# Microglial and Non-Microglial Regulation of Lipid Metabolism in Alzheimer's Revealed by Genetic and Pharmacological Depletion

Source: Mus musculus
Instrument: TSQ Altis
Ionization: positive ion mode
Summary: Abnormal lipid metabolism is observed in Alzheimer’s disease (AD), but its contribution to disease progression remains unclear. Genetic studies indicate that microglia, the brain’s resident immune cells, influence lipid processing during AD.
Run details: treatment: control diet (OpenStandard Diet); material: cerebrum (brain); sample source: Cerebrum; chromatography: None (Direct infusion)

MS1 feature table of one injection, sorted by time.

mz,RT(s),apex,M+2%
553.9,23,6.3e4,-
507.1,23,6.2e4,-
713.4,23,5.8e4,-
518.8,23,5.8e4,-
914.7,23,5.7e4,-
589.1,23,5.5e4,-
711.7,23,5.5e4,-
666.0,23,5.3e4,-
514.7,23,5.0e4,-
703.0,23,4.9e4,-
556.2,23,4.9e4,-
889.1,23,4.8e4,-
861.8,23,4.7e4,-
898.6,23,4.5e4,-
900.6,23,4.2e4,-
672.2,23,4.1e4,-
929.3,23,4.0e4,-
879.1,23,3.9e4,-
931.3,23,3.4e4,-
936.1,23,3.3e4,-
943.0,23,3.1e4,-
999.0,23,3.0e4,-
967.8,23,2.7e4,-
919.3,23,2.4e4,-
990.2,23,1.9e4,-
643.4,24,7.8e4,-
505.1,24,6.7e4,-
685.0,24,6.5e4,-
632.0,24,6.4e4,-
824.2,24,5.4e4,-
600.0,24,5.4e4,-
544.0,24,5.3e4,-
644.8,24,5.2e4,-
567.7,24,5.2e4,-
618.6,24,5.1e4,-
715.3,24,4.1e4,-
622.0,24,4.0e4,-
562.8,24,3.9e4,-
684.2,24,3.9e4,-
925.5,24,3.6e4,-
972.9,24,3.4e4,-
999.5,24,3.3e4,-
957.2,24,2.9e4,-
996.7,24,2.2e4,-
528.5,24,1.9e4,-
631.2,25,7.6e4,-
772.0,25,7.1e4,-
743.7,25,6.2e4,-
575.2,25,5.9e4,-
508.6,25,5.6e4,-
890.5,25,5.2e4,-
870.0,25,5.0e4,-
662.7,25,4.4e4,-
605.0,25,4.2e4,-
626.5,25,4.1e4,-
647.9,25,4.0e4,-
513.9,25,3.9e4,-
886.3,25,3.9e4,-
904.8,25,3.6e4,-
926.3,25,3.5e4,-
929.7,25,3.5e4,-
958.9,25,3.4e4,-
952.3,25,3.3e4,-
964.8,25,3.3e4,-
986.9,25,3.2e4,-
950.6,25,3.1e4,-
990.8,25,2.9e4,-
981.1,25,2.7e4,-
659.9,26,7.9e4,-
503.3,26,6.2e4,-
532.4,26,5.9e4,-
571.6,26,5.7e4,-
638.3,26,4.8e4,-
911.8,26,4.6e4,-
656.9,26,4.5e4,-
642.4,26,4.3e4,-
637.0,26,3.8e4,-
919.7,26,3.5e4,-
942.0,26,3.3e4,-
880.8,26,3.3e4,-
972.5,26,3.2e4,-
982.9,26,3.2e4,-
959.4,26,3.1e4,-
932.9,26,2.9e4,-
969.2,26,2.7e4,-
611.6,27,1.1e5,-
501.3,27,6.8e4,-
616.4,27,5.4e4,-
602.1,27,5.3e4,-
648.8,27,4.6e4,-
528.2,27,4.4e4,-
591.9,27,4.4e4,-
828.1,27,4.3e4,-
666.5,27,4.1e4,-
668.6,27,4.1e4,-
859.0,27,4.0e4,-
932.5,27,3.9e4,-
954.4,27,2.7e4,-
967.2,27,2.2e4,-
989.7,27,2.1e4,-
907.4,28,1.4e5,-
639.2,28,6.5e4,-
634.8,28,5.9e4,-
896.6,28,5.7e4,-
640.9,28,5.7e4,-
688.0,28,4.9e4,-
609.8,28,4.7e4,-
525.5,28,4.7e4,-
624.3,28,4.4e4,-
872.8,28,4.3e4,-
905.6,28,4.0e4,-
920.5,28,3.8e4,-
930.6,28,3.6e4,-
974.4,28,3.6e4,-
514.4,28,3.6e4,-
883.2,28,3.5e4,-
876.2,28,3.5e4,-
876.9,28,3.3e4,-
973.5,28,3.3e4,-
945.9,28,3.1e4,-
977.9,28,2.7e4,-
983.4,28,2.3e4,-
746.2,29,9.4e4,-
690.6,29,7.3e4,-
826.2,29,7.1e4,-
617.4,29,6.2e4,-
597.8,29,5.7e4,-
821.2,29,5.6e4,-
712.7,29,5.1e4,-
561.8,29,4.6e4,-
962.3,29,4.1e4,-
862.3,29,4.0e4,-
505.8,29,3.7e4,-
909.4,29,3.5e4,-
968.7,29,3.1e4,-
700.9,29,2.7e4,-
993.6,29,2.4e4,-
773.0,30,7.3e4,-
585.2,30,6.6e4,-
589.8,30,5.7e4,-
548.9,30,5.7e4,-
634.0,30,5.3e4,-
553.5,30,5.3e4,-
728.1,30,4.8e4,-
604.5,30,4.7e4,-
654.1,30,4.6e4,-
605.9,30,4.2e4,-
894.0,30,4.2e4,-
976.4,30,3.9e4,-
922.3,30,3.7e4,-
955.1,30,2.5e4,-
929.2,30,1.6e4,-
603.7,31,5.5e4,-
509.9,31,4.5e4,-
951.7,31,3.5e4,-
877.9,31,3.3e4,-
959.9,31,2.5e4,-
724.7,32,8.7e4,-
629.2,32,8.1e4,-
822.9,32,6.9e4,-
819.7,32,6.7e4,-
677.8,32,5.9e4,-
560.1,32,4.3e4,-
579.5,32,4.0e4,-
650.3,32,3.6e4,-
665.3,32,3.2e4,-
920.9,32,3.1e4,-
924.7,32,3.0e4,-
993.2,32,3.0e4,-
504.6,32,2.3e4,-
933.3,32,2.1e4,-
994.7,32,1.8e4,-
523.2,33,6.7e4,-
744.5,33,6.0e4,-
712.1,33,5.6e4,-
821.6,33,5.2e4,-
856.9,33,5.1e4,-
684.6,33,4.4e4,-
844.3,33,4.3e4,-
685.5,33,4.1e4,-
627.1,33,4.0e4,-
638.6,33,4.0e4,-
893.2,33,3.5e4,-
889.6,33,3.4e4,-
578.7,33,3.4e4,-
860.3,33,2.4e4,-
988.8,33,2.1e4,-
631.5,34,9.3e4,-
757.2,34,6.9e4,-
714.6,34,6.7e4,-
588.1,34,5.1e4,-
603.0,34,4.3e4,-
507.4,34,4.1e4,-
565.4,34,4.0e4,-
867.8,34,3.6e4,-
941.7,34,3.3e4,-
867.0,34,2.7e4,-
935.6,34,2.6e4,-
927.3,34,2.4e4,-
749.9,35,5.8e4,-
